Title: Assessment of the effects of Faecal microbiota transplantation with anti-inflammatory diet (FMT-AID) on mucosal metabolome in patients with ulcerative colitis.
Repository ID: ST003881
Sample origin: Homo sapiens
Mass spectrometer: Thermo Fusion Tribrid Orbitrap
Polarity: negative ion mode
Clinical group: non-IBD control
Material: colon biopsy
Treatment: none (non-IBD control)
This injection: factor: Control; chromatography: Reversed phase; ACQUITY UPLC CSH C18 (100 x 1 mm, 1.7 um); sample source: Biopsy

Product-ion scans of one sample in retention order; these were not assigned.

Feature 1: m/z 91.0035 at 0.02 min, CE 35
55.3659 | 52
56.6961 | 41
64.5204 | 54
66.6556 | 41
72.9929 | 100
86.1801 | 46

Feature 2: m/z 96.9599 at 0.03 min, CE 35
78.9587 | 9
79.9570 | 48
96.9598 | 100

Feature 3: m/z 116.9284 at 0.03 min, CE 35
59.0135 | 3
71.0499 | 4
73.0292 | 18
99.9255 | 100
116.9282 | 85

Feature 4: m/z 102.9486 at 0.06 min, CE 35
52.4594 | 49
57.0344 | 100
59.0135 | 62
63.3399 | 47
72.2728 | 49
81.1651 | 51
97.6039 | 48

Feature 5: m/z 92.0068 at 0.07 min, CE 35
57.1918 | 92
60.8308 | 86
69.7056 | 100
83.5429 | 94
89.5995 | 96

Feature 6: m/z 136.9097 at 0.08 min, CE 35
93.0342 | 100
101.9306 | 13
120.0720 | 13

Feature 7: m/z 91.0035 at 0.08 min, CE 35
52.9996 | 55
63.3558 | 47
68.2364 | 43
72.0832 | 48
72.9928 | 100
73.2201 | 51

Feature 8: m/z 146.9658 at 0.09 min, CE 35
58.9586 | 4
61.9880 | 100
102.9483 | 2

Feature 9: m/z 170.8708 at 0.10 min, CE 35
59.5961 | 9
76.5424 | 8
85.6291 | 8
92.5993 | 8
95.5291 | 7
96.8211 | 8
101.4929 | 7
114.9514 | 9
126.8806 | 100

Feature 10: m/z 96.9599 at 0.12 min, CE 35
78.9587 | 7
79.9571 | 47
96.9598 | 100

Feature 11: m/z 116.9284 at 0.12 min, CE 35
71.0500 | 4
73.0292 | 10
99.9255 | 100
116.9282 | 83

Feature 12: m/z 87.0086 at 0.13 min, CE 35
53.2761 | 33
80.4737 | 34
85.1237 | 34
85.3416 | 40
87.0085 | 100
